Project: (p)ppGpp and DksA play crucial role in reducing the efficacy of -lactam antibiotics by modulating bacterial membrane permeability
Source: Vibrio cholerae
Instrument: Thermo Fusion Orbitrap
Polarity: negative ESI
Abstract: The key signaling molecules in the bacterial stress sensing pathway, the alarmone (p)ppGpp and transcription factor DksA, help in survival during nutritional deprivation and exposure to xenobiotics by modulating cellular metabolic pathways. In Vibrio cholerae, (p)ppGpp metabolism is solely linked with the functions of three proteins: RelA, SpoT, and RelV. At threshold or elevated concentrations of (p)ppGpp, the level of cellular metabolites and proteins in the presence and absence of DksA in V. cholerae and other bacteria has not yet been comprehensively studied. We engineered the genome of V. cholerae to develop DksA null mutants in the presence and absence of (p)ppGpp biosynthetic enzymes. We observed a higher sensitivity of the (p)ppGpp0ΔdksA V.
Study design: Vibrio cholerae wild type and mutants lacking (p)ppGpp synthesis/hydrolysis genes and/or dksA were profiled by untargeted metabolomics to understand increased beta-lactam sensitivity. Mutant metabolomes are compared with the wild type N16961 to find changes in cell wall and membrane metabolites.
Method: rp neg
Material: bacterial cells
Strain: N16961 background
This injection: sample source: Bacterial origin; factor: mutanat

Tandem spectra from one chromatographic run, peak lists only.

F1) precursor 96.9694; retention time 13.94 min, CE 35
51.819 82, 72.660 68, 73.227 64,
78.959 1000, 79.957 904, 93.380 86

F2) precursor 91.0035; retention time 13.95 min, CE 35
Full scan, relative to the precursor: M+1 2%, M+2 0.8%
52.903 923, 61.131 1000, 61.699 791,
64.486 984, 67.083 896

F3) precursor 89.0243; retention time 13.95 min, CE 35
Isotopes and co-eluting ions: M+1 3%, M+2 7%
51.161 160, 51.532 178, 52.118 167,
55.909 181, 78.994 206, 89.024 1000

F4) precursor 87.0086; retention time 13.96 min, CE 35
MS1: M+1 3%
50.435 837, 59.883 820, 67.214 912,
68.747 1000, 69.357 964, 70.844 849,
70.851 873

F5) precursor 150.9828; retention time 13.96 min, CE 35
53.380 649, 55.654 747, 60.446 695,
63.003 976, 106.992 1000, 129.100 622

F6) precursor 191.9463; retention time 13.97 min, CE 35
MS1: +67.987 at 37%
51.073 129, 61.988 1000, 85.043 121,
109.948 123, 113.984 139, 121.002 112,
182.824 129

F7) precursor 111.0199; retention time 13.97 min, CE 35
52.002 836, 55.536 733, 72.927 832,
78.959 992, 82.727 1000

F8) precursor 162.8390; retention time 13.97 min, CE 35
61.988 755, 67.890 536, 87.945 460,
162.839 1000

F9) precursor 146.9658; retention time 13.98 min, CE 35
61.988 1000

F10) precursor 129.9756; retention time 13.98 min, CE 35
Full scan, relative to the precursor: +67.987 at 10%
61.444 14, 61.988 1000, 77.618 13,
91.600 14, 105.648 15, 114.879 13,
115.875 14

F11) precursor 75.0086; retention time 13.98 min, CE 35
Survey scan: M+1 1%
67.718 143, 75.008 1000

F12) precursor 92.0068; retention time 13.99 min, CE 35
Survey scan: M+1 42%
53.288 873, 57.921 878, 59.142 782,
63.183 846, 66.257 1000, 75.236 767,
85.944 789, 86.775 774

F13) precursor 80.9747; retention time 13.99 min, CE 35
51.926 839, 52.017 876, 52.959 938,
53.051 1000, 53.934 915, 54.039 821,
56.004 836, 56.008 809, 66.066 889,
66.956 857, 67.953 908, 74.018 860,
75.919 861, 76.106 909

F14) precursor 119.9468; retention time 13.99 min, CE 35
55.087 105, 58.040 104, 61.988 1000,
92.120 100

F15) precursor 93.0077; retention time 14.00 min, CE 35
55.586 897, 62.666 762, 63.249 1000,
68.552 750, 74.090 721, 75.819 796,
77.476 878, 87.468 809

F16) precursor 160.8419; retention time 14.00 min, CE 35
55.939 606, 75.106 624, 83.895 680,
94.130 695, 160.842 1000
